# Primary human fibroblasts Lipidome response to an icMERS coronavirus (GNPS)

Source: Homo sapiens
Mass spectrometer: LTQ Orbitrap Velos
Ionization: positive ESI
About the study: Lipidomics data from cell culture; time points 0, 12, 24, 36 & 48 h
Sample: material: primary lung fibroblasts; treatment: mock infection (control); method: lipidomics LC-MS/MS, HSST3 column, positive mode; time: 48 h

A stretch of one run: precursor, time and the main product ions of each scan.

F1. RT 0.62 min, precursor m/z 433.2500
98.9840 (100), 208.9524 (22), 210.9494 (30), 212.9458 (3), 320.9183 (7), 322.9165 (3)

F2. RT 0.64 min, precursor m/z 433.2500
208.9641 (7), 210.9880 (12), 255.1962 (3), 273.1223 (3), 289.0901 (4), 293.0516 (2), 318.8568 (10), 320.8742 (100), 321.9355 (9), 322.9692 (71), 324.0099 (4), 345.0145 (8), 347.9092 (2), 359.3192 (2), 370.3254 (3), 372.9452 (2), 375.1861 (2), 389.1427 (5), 398.3402 (3), 405.1784 (2), 415.1815 (32), 416.3824 (12), 429.1822 (5)

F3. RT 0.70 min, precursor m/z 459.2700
120.9377 (5), 137.0304 (7), 177.1525 (5), 197.1071 (5), 207.0927 (5), 239.0860 (6), 253.1063 (8), 255.1296 (11), 269.1069 (7), 269.8789 (5), 271.1236 (11), 316.1429 (7), 327.3682 (20), 329.3147 (14), 339.2192 (10), 353.3976 (16), 361.1710 (16), 375.1721 (13), 383.3459 (9), 385.1129 (5), 389.3535 (9), 395.3381 (9), 396.2476 (8), 398.0487 (12), 399.0650 (20), 400.0994 (5), 401.0760 (12), 403.3405 (100), 404.1588 (6), 415.2870 (30), 417.2841 (6), 423.2459 (12), 424.2958 (12), 425.3984 (7), 441.1510 (69), 442.0673 (81)

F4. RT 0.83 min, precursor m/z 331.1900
125.0435 (6), 169.1566 (6), 171.0808 (7), 175.0064 (8), 183.0006 (4), 194.1560 (13), 197.0808 (15), 215.1187 (15), 217.2556 (7), 219.2621 (9), 231.2581 (10), 233.1647 (10), 234.9898 (4), 240.8944 (6), 243.1662 (19), 247.0797 (10), 249.2840 (5), 252.9954 (100), 254.1768 (30), 255.1039 (67), 256.9652 (9), 259.0927 (4), 267.2352 (9), 268.2399 (4), 268.9682 (5), 270.0999 (12), 271.1858 (20), 271.9935 (8), 273.0005 (9), 275.1523 (24), 285.1703 (15), 287.0912 (22), 299.2061 (7), 313.1680 (43), 314.1977 (42), 322.2257 (18)

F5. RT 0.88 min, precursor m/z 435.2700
210.9977 (15), 213.0322 (4), 251.9251 (3), 261.0532 (3), 263.2637 (5), 267.1874 (3), 281.2029 (4), 283.2225 (3), 307.2460 (5), 312.2669 (5), 317.2390 (3), 319.1783 (4), 321.0771 (47), 322.9481 (100), 323.9071 (9), 324.9242 (28), 331.3514 (4), 335.2847 (4), 347.1065 (7), 351.3746 (8), 353.3451 (8), 355.0209 (4), 357.1209 (3), 359.3109 (4), 372.2862 (3), 375.1517 (13), 377.1578 (21), 379.2659 (3), 383.2601 (6), 389.3527 (6), 391.1158 (13), 392.0525 (4), 399.4786 (5), 406.1734 (5), 417.2887 (56), 418.4122 (9)

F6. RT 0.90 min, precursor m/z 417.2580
123.0328 (9), 151.1981 (4), 199.1309 (8), 211.1769 (5), 213.9514 (4), 221.0034 (5), 235.1925 (8), 269.0767 (16), 271.2732 (10), 277.2302 (7), 285.2092 (6), 293.1834 (5), 297.0952 (6), 299.1608 (9), 329.1725 (26), 342.4125 (4), 343.8432 (10), 351.1952 (5), 355.0934 (7), 356.1587 (5), 357.1373 (27), 358.0721 (6), 359.1096 (5), 371.2194 (6), 372.0949 (4), 373.0991 (9), 374.1812 (12), 375.9184 (8), 381.3710 (23), 382.3084 (8), 385.0611 (14), 387.1386 (5), 395.4615 (5), 399.2890 (100), 400.1680 (44), 401.1710 (10)

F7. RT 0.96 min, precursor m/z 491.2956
170.8808 (8), 181.1041 (4), 197.1344 (8), 299.2368 (4), 300.2008 (8), 303.0807 (6), 343.1594 (6), 348.9355 (5), 361.1645 (6), 373.0785 (6), 375.3241 (4), 376.0336 (5), 379.4443 (4), 383.0806 (10), 384.1766 (5), 387.0305 (4), 393.2353 (10), 397.7119 (5), 401.1642 (5), 403.1801 (7), 413.1570 (7), 416.2195 (8), 420.9515 (5), 429.2175 (11), 431.2202 (27), 431.9369 (9), 433.2664 (19), 433.9670 (6), 435.3846 (5), 438.3996 (4), 447.8246 (11), 456.4168 (4), 462.1882 (9), 473.2427 (100), 474.2491 (18), 475.2792 (5)

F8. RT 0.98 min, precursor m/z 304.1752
113.0930 (32), 133.0297 (9), 157.1005 (4), 169.0353 (13), 173.9483 (7), 176.2223 (5), 179.0916 (8), 183.0268 (8), 200.0551 (7), 216.1304 (19), 218.9867 (4), 225.1731 (3), 239.2002 (6), 241.1125 (10), 243.2349 (11), 243.8427 (12), 246.9646 (2), 255.1990 (5), 259.0993 (24), 260.2477 (6), 260.9754 (15), 262.9083 (16), 269.2570 (41), 273.3412 (4), 278.0491 (12), 286.1618 (49), 287.1488 (100)

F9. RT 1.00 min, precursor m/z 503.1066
167.0888 (3), 197.1117 (3), 211.0506 (4), 221.1588 (13), 225.0582 (2), 269.1938 (3), 280.9991 (100), 327.1174 (3), 341.0394 (9), 360.2688 (3), 380.3210 (3), 383.2524 (3), 385.0463 (4), 387.0742 (4), 391.9844 (2), 405.2096 (7), 415.1042 (43), 417.0096 (3), 418.2010 (4), 418.9848 (3), 431.8190 (2), 437.1830 (3), 440.8493 (8), 443.1624 (16), 444.1240 (5), 445.1712 (5), 457.0449 (6), 458.5266 (5), 459.2700 (14), 459.9824 (4), 468.2459 (7), 471.4638 (4), 485.0949 (34), 486.1875 (15), 487.0282 (4), 493.5883 (7)

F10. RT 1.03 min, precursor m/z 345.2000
88.1114 (5), 110.1137 (4), 123.0536 (16), 141.0382 (9), 155.0293 (5), 157.0042 (7), 163.1371 (4), 165.1741 (4), 173.1587 (10), 181.1306 (6), 183.2197 (5), 189.0807 (5), 197.1185 (15), 201.2276 (27), 211.1804 (7), 213.1335 (17), 215.2502 (13), 247.9001 (7), 252.0917 (4), 257.1012 (8), 261.0095 (5), 269.0958 (15), 270.2018 (4), 271.1522 (42), 284.2012 (5), 285.0812 (40), 287.3326 (9), 299.2821 (20), 300.2326 (8), 301.1426 (9), 309.1775 (12), 323.3642 (6), 327.1812 (100), 328.2580 (66), 328.9463 (4), 332.0043 (14)

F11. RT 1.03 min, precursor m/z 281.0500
108.1227 (1), 109.1006 (2), 111.0434 (2), 123.0800 (4), 147.1163 (2), 169.0854 (2), 175.1091 (2), 176.1996 (2), 193.1188 (2), 212.9335 (2), 221.1172 (2), 232.9186 (2), 235.1284 (2), 245.1120 (2), 245.2254 (1), 254.9401 (4), 263.0889 (2), 263.1273 (4), 263.1614 (4), 263.1985 (2), 263.2328 (1), 281.0501 (100)

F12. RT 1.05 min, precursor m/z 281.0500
123.0516 (3), 157.1817 (2), 161.1278 (2), 171.1672 (3), 183.1657 (2), 189.1882 (2), 193.1864 (4), 195.1782 (2), 197.1582 (4), 203.1252 (3), 221.1623 (8), 223.2027 (5), 225.0620 (4), 236.2890 (10), 237.1094 (3), 239.1401 (2), 239.9084 (2), 245.2403 (10), 246.2258 (4), 263.1686 (100), 264.1057 (11)

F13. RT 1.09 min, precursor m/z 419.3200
71.0885 (5), 85.0839 (11), 113.0939 (4), 127.0970 (42), 148.9796 (8), 178.1603 (6), 207.1221 (3), 215.1050 (3), 229.0837 (4), 240.2838 (3), 247.0232 (4), 251.2302 (10), 272.9427 (3), 275.1981 (100), 293.2583 (35), 301.1154 (4), 303.2770 (4), 309.0973 (4), 313.2244 (7), 317.2480 (4), 335.1665 (6), 345.2050 (4), 355.2957 (6), 356.3338 (4), 357.0804 (4), 359.1128 (16), 361.3360 (9), 363.1224 (6), 370.9341 (3), 374.0647 (4), 374.9453 (10), 384.3101 (5), 391.2105 (8), 398.9568 (5), 401.1989 (33), 402.2227 (22)

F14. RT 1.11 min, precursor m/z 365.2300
122.9815 (6), 157.1604 (4), 161.1454 (4), 170.0200 (9), 182.1705 (5), 191.1985 (10), 205.2493 (8), 207.1720 (9), 221.1664 (6), 223.1318 (7), 233.2448 (6), 250.1820 (5), 251.0876 (5), 252.8860 (13), 255.2066 (6), 259.1883 (7), 265.1853 (11), 268.2137 (5), 277.2711 (7), 281.0948 (11), 287.2892 (6), 288.1500 (13), 293.1470 (4), 301.2326 (6), 303.1181 (16), 305.0434 (27), 306.0444 (6), 307.2798 (18), 321.2159 (36), 322.1685 (6), 323.1582 (16), 329.2323 (17), 333.3264 (5), 337.2080 (8), 347.1212 (100), 348.1336 (22)

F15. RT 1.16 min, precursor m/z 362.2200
112.9689 (6), 137.1005 (4), 156.9660 (5), 161.2001 (4), 182.1241 (5), 198.1865 (3), 232.2439 (21), 242.0965 (3), 253.0302 (3), 257.2071 (14), 267.2327 (7), 272.9419 (7), 274.2860 (3), 277.1177 (13), 290.2561 (3), 291.1462 (3), 292.0552 (3), 299.2034 (10), 302.0843 (8), 303.2834 (17), 305.1429 (7), 309.1312 (5), 313.8208 (6), 316.3504 (4), 317.3145 (11), 318.0221 (4), 319.2199 (7), 320.2233 (9), 320.9904 (17), 326.2977 (8), 327.2470 (19), 341.8473 (8), 344.1322 (52), 345.2019 (100), 345.8996 (5), 347.3746 (7)

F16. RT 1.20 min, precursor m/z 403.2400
137.0357 (5), 163.2132 (5), 169.1837 (4), 199.1240 (4), 205.2284 (12), 235.2548 (9), 249.1981 (5), 255.1922 (8), 263.0776 (4), 271.1962 (13), 273.1826 (7), 283.2828 (8), 289.3229 (4), 291.0990 (6), 296.2601 (4), 297.2733 (5), 315.1653 (11), 327.0769 (4), 329.2005 (26), 330.0160 (7), 339.8968 (20), 343.0978 (17), 345.2132 (12), 346.2292 (8), 347.1096 (15), 357.1182 (10), 358.1955 (10), 359.0784 (33), 360.1107 (7), 361.2006 (8), 367.4258 (4), 368.2911 (10), 373.0239 (7), 385.1546 (100), 386.2050 (62), 387.0851 (9)

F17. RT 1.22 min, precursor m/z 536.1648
147.0651 (3), 149.0443 (51), 167.0549 (15), 221.0834 (11), 223.0627 (10), 225.0420 (4), 239.0939 (6), 281.0503 (59), 297.0818 (2), 299.0608 (100), 326.9644 (4), 341.0169 (8), 344.9750 (20), 355.0683 (2), 359.0274 (16), 415.0352 (45), 503.1051 (3)

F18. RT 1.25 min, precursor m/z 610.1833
149.0444 (16), 167.0548 (5), 221.0836 (25), 225.0422 (2), 239.0940 (15), 266.9984 (4), 281.0504 (13), 285.0089 (26), 299.0609 (20), 344.9754 (5), 355.0688 (100), 400.9836 (10), 415.0352 (11), 418.9939 (7), 489.0553 (2)

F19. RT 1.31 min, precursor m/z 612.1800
149.0444 (70), 150.0431 (6), 151.0410 (14), 167.0548 (20), 221.0835 (55), 222.0840 (15), 223.0792 (19), 225.0416 (10), 239.0939 (37), 240.0950 (12), 241.0907 (14), 266.9968 (13), 268.9940 (10), 281.0507 (18), 282.0510 (10), 283.0481 (21), 285.0087 (87), 286.0087 (32), 287.0057 (61), 299.0604 (41), 300.0616 (16), 301.0582 (33), 326.9667 (4), 328.9542 (4), 344.9742 (9), 345.9771 (7), 346.9739 (13), 355.0685 (59), 356.0686 (39), 357.0664 (100), 400.9844 (6), 402.9813 (33), 417.0336 (10), 418.9955 (6), 419.9959 (4), 420.9903 (21)

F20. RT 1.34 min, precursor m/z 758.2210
147.0652 (3), 149.0444 (63), 167.0549 (16), 209.0113 (2), 221.0835 (35), 223.0621 (3), 225.0423 (27), 227.0233 (3), 239.0940 (24), 281.0503 (60), 285.0085 (12), 295.1007 (2), 299.0609 (100), 326.9641 (5), 341.0171 (38), 344.9748 (19), 355.0687 (43), 359.0274 (69), 400.9885 (3), 415.0354 (51), 429.0879 (16), 475.0016 (4), 503.1059 (4)

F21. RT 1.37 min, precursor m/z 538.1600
147.0645 (3), 149.0443 (87), 150.0433 (7), 151.0410 (19), 167.0549 (28), 168.0547 (2), 169.0516 (6), 221.0837 (12), 222.0835 (4), 223.0634 (13), 224.0618 (3), 225.0553 (5), 239.0938 (8), 241.0911 (5), 281.0504 (57), 282.0511 (21), 283.0474 (63), 299.0607 (88), 300.0611 (36), 301.0580 (100), 326.9593 (3), 328.9619 (6), 341.0149 (4), 342.0179 (2), 343.0142 (11), 344.9748 (12), 345.9758 (7), 346.9725 (31), 357.0668 (4), 359.0261 (7), 360.0269 (6), 361.0248 (21), 415.0344 (11), 416.0357 (12), 417.0334 (83), 505.1049 (7)

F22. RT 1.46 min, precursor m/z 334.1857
81.0918 (15), 97.0471 (27), 99.0911 (15), 101.0451 (21), 109.1206 (30), 113.1348 (8), 115.0766 (44), 123.1342 (22), 131.0443 (18), 139.0471 (12), 141.0492 (14), 149.0750 (21), 155.1740 (13), 157.0686 (34), 165.1113 (19), 167.0372 (17), 167.9584 (13), 169.1493 (35), 171.1673 (30), 182.9660 (11), 204.0995 (10), 218.1856 (11), 222.2489 (11), 229.2831 (25), 236.0468 (11), 241.0986 (9), 257.1033 (27), 271.2169 (32), 275.0513 (21), 285.1849 (10), 289.2905 (27), 292.1701 (24), 306.3494 (10), 316.1014 (59), 317.1662 (100), 325.7938 (9)

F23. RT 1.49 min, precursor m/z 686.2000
106.8912 (8), 149.0444 (48), 151.0400 (6), 167.0553 (15), 221.0832 (47), 222.0835 (12), 223.0770 (15), 225.0423 (42), 226.0428 (14), 227.0393 (14), 239.0935 (35), 240.0950 (7), 281.0512 (13), 285.0088 (26), 286.0070 (7), 287.0060 (10), 299.0608 (21), 301.0582 (13), 341.0168 (46), 342.0172 (19), 343.0150 (49), 355.0684 (49), 356.0700 (29), 357.0661 (61), 359.0274 (98), 360.0280 (47), 361.0251 (100), 400.9835 (9), 402.9823 (14), 420.9932 (8), 429.0880 (20), 430.0884 (15), 431.0855 (50), 476.9962 (12), 666.2172 (6), 677.8354 (6)

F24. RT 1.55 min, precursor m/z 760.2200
147.0653 (8), 149.0443 (70), 167.0550 (24), 221.0836 (47), 225.0421 (40), 226.0438 (10), 239.0943 (28), 240.0926 (8), 241.0908 (8), 266.7859 (6), 281.0506 (57), 282.0497 (20), 283.0486 (30), 299.0608 (100), 300.0609 (35), 301.0576 (44), 341.0172 (29), 342.0183 (14), 343.0151 (23), 344.9757 (8), 346.9736 (9), 355.0687 (42), 356.0686 (22), 357.0662 (42), 359.0278 (50), 360.0277 (21), 361.0240 (42), 362.8787 (6), 415.0344 (42), 416.0357 (25), 417.0335 (54), 429.0861 (19), 430.0905 (9), 431.0848 (27), 505.1055 (18), 735.7339 (6)

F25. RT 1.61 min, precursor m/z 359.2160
83.1169 (3), 111.0918 (4), 145.1378 (4), 163.1816 (9), 179.8781 (6), 185.1768 (4), 188.9752 (7), 211.1033 (11), 215.1269 (13), 221.2324 (7), 227.0141 (5), 237.0984 (4), 239.1967 (8), 241.1251 (10), 267.8115 (7), 269.2432 (8), 271.2927 (15), 275.1695 (4), 283.3481 (20), 285.2096 (20), 297.2847 (9), 298.1252 (6), 299.2165 (47), 300.1351 (4), 300.9725 (13), 304.9758 (5), 313.3124 (21), 314.2431 (14), 315.1324 (22), 316.1891 (6), 323.2962 (4), 324.3232 (8), 327.2878 (10), 329.2435 (8), 341.2359 (100), 342.2962 (65)

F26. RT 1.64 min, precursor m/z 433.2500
98.9839 (100), 106.8876 (2), 208.9522 (21), 210.9493 (30), 212.9456 (3), 320.9178 (6), 322.9169 (2)

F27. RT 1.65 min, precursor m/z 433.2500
99.0360 (3), 209.0228 (8), 211.1083 (14), 271.2163 (5), 275.2000 (5), 289.2073 (3), 303.3180 (3), 318.9625 (10), 320.0244 (4), 320.9699 (100), 321.9354 (5), 322.9630 (88), 323.9927 (3), 343.1080 (2), 345.1772 (3), 361.1220 (3), 371.0424 (3), 373.1586 (10), 388.2795 (3), 389.2066 (2), 390.4461 (2), 392.1603 (3), 395.1389 (4), 398.4373 (4), 415.2310 (25), 416.2842 (12), 417.2508 (2)

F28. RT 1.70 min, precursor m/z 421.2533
129.1508 (6), 135.1800 (14), 187.1063 (9), 205.0896 (6), 221.0287 (10), 234.2291 (12), 237.0930 (9), 254.1992 (7), 263.2528 (8), 276.2790 (7), 282.7358 (7), 297.0490 (6), 301.0618 (6), 308.8694 (6), 319.2358 (10), 323.2874 (6), 324.1201 (14), 330.9242 (9), 333.2452 (18), 335.0378 (10), 338.8181 (12), 343.2755 (11), 347.2857 (8), 358.3224 (8), 361.1209 (55), 361.9148 (13), 363.3649 (15), 375.3421 (12), 376.7222 (44), 377.4041 (19), 379.2383 (7), 385.2015 (13), 386.2643 (29), 393.2490 (13), 403.1347 (100), 404.1186 (65)

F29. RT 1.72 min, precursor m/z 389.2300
183.0066 (5), 185.0911 (10), 195.1126 (5), 209.2069 (8), 213.1499 (6), 215.0968 (5), 222.9198 (5), 227.1968 (10), 241.1139 (5), 243.1442 (5), 245.2670 (9), 249.7835 (8), 271.0876 (14), 275.1234 (8), 279.1697 (17), 283.1947 (6), 290.9757 (15), 292.1141 (6), 297.0968 (5), 303.2242 (6), 306.1166 (15), 326.3560 (6), 327.3637 (7), 328.2379 (11), 329.1320 (11), 329.8058 (12), 333.0947 (8), 336.3169 (5), 343.1163 (6), 344.3186 (9), 345.0424 (13), 353.3039 (7), 359.1849 (5), 371.2228 (71), 372.3152 (100), 374.3181 (10)

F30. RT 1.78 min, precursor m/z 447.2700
141.0673 (10), 221.2198 (2), 289.2404 (23), 307.1957 (10), 331.1025 (3), 343.0522 (7), 345.2714 (2), 360.9943 (3), 387.1121 (3), 389.1162 (4), 402.8102 (7), 417.2052 (3), 429.0891 (28), 430.2510 (10), 431.1255 (100), 432.1134 (2)

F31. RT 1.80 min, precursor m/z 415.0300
109.0136 (10), 193.0810 (10), 209.0682 (21), 211.1006 (11), 223.1408 (21), 227.1337 (20), 239.1056 (9), 241.1650 (12), 255.1682 (22), 257.2126 (13), 267.1831 (28), 270.3202 (26), 271.1474 (14), 281.0872 (12), 283.3061 (12), 284.3092 (9), 285.1239 (17), 289.3227 (14), 295.1042 (11), 311.1893 (19), 323.1350 (10), 327.0230 (65), 328.0735 (18), 333.2555 (14), 352.2708 (28), 355.0280 (51), 356.0284 (26), 360.9711 (10), 367.1865 (8), 370.7852 (47), 373.2868 (31), 379.2768 (18), 380.1441 (10), 396.7138 (87), 397.4100 (100), 398.1982 (41)

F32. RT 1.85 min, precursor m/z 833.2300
106.8895 (7), 129.8291 (7), 149.0444 (25), 167.0532 (7), 190.9208 (6), 221.0833 (35), 222.0834 (13), 225.0429 (15), 239.0941 (24), 241.7273 (6), 281.0497 (25), 282.0512 (9), 285.0091 (13), 285.1357 (5), 285.1445 (5), 299.0602 (50), 300.0605 (13), 341.0154 (10), 353.6629 (6), 355.0683 (100), 356.0688 (74), 359.0332 (10), 360.0282 (16), 415.0367 (24), 416.0363 (16), 516.0872 (6), 602.1483 (6), 621.0919 (6), 641.5953 (7), 751.9157 (6)

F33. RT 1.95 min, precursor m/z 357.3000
113.1172 (14), 115.0188 (32), 133.0764 (9), 154.0468 (5), 169.1409 (4), 183.0312 (7), 185.0930 (4), 191.0744 (4), 207.1125 (7), 209.0925 (12), 210.1259 (4), 219.1478 (6), 225.1322 (7), 239.2790 (7), 241.0366 (6), 245.1784 (100), 255.0699 (6), 257.1703 (3), 268.8714 (29), 279.3025 (10), 282.9662 (11), 286.1268 (9), 293.3382 (3), 297.1436 (36), 298.0174 (13), 299.2173 (6), 312.1529 (5), 313.9812 (12), 314.7266 (5), 315.8102 (4), 321.2705 (6), 323.1541 (3), 326.6712 (5), 329.2614 (8), 339.0842 (91), 340.0879 (50)

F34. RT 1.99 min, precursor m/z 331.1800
87.0806 (2), 135.1174 (4), 142.9965 (4), 163.0019 (6), 174.9998 (8), 177.0325 (13), 182.9540 (6), 187.1216 (11), 203.0376 (11), 218.8782 (3), 223.2809 (5), 226.0945 (10), 231.2294 (4), 233.1395 (2), 245.1229 (6), 253.0443 (98), 254.9564 (46), 259.1525 (12), 261.0336 (10), 269.1765 (4), 271.0089 (17), 271.7196 (2), 273.0400 (18), 278.2819 (2), 286.2086 (11), 287.2598 (4), 289.1502 (16), 295.3188 (7), 298.8619 (2), 303.3778 (14), 313.1356 (100), 314.1070 (34)

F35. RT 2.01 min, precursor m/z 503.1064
212.0343 (3), 221.1839 (13), 238.8398 (3), 245.3104 (3), 255.1699 (3), 265.2723 (2), 281.0798 (100), 282.8737 (3), 299.1013 (8), 317.1784 (4), 341.2133 (9), 345.1574 (3), 349.2614 (2), 371.2068 (3), 373.3396 (6), 387.0811 (3), 399.4422 (3), 401.3220 (6), 402.9631 (4), 405.1720 (7), 415.1720 (31), 429.2516 (5), 431.4213 (4), 439.3470 (6), 442.4766 (8), 443.1518 (15), 445.5346 (9), 458.3652 (4), 459.2190 (8), 465.8545 (2), 467.2080 (8), 468.2671 (6), 469.5025 (3), 481.4692 (8), 485.0397 (28), 486.0093 (25)

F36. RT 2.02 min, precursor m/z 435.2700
98.9840 (100), 99.9835 (2), 101.8956 (3), 167.0874 (3), 208.9521 (13), 210.9494 (28), 212.9464 (8), 225.7590 (3), 240.2535 (3), 320.9124 (3), 322.9138 (4)

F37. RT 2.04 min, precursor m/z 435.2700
139.0907 (5), 147.1114 (6), 209.0308 (6), 210.8325 (10), 213.0503 (8), 251.2900 (5), 255.0839 (4), 265.2424 (5), 277.2470 (4), 286.9732 (4), 291.1934 (4), 305.2558 (4), 308.1486 (4), 317.3518 (5), 319.0284 (5), 320.9144 (49), 321.8694 (4), 323.0027 (100), 323.9746 (12), 325.0110 (45), 330.9591 (5), 335.1710 (4), 345.2182 (12), 347.2297 (10), 349.0971 (5), 363.2221 (5), 371.1959 (4), 373.2135 (11), 375.1512 (18), 377.1995 (26), 378.9577 (4), 391.0984 (17), 399.2450 (22), 407.2414 (5), 417.1949 (89), 418.2129 (14)

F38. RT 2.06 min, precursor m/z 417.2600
183.1617 (6), 186.1294 (5), 195.2430 (4), 197.1483 (7), 207.0210 (7), 211.1742 (11), 223.1886 (4), 229.1403 (5), 244.1931 (4), 284.2036 (5), 289.2975 (4), 299.0443 (5), 300.1556 (5), 315.2233 (5), 318.9098 (4), 329.2080 (20), 342.1943 (4), 343.2022 (6), 354.2716 (5), 355.2352 (6), 356.9713 (24), 358.0315 (5), 359.0833 (10), 369.3484 (4), 370.2957 (4), 371.2750 (10), 373.2745 (6), 374.0108 (12), 376.1022 (10), 379.2086 (8), 381.2524 (9), 382.3991 (10), 385.3661 (7), 398.4284 (5), 399.2664 (100), 400.1411 (27)

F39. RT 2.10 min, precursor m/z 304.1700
84.8927 (6), 98.0840 (6), 113.1218 (6), 137.0793 (6), 159.0440 (3), 169.1063 (8), 170.0029 (4), 176.8077 (3), 186.2013 (5), 215.1008 (5), 219.1534 (8), 243.0349 (9), 244.0733 (14), 259.3192 (14), 259.9561 (3), 262.2727 (7), 269.2052 (17), 276.7374 (12), 286.3000 (14), 287.1966 (100)

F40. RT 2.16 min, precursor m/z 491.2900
109.0188 (9), 163.0685 (7), 199.1031 (7), 209.2307 (12), 229.9155 (13), 296.1884 (7), 311.1458 (8), 341.1832 (15), 362.3539 (7), 365.8199 (8), 389.4387 (7), 393.0620 (11), 399.2602 (8), 401.2674 (8), 403.2708 (17), 406.1906 (8), 414.4811 (15), 417.0286 (8), 417.8914 (7), 419.0671 (14), 421.8286 (6), 428.0189 (13), 429.1913 (14), 431.0727 (39), 432.1342 (11), 433.2566 (31), 447.0992 (34), 448.1516 (18), 455.4855 (19), 456.3596 (19), 458.2424 (8), 461.3836 (8), 463.8044 (8), 473.3395 (100), 474.3797 (53), 482.7901 (8)
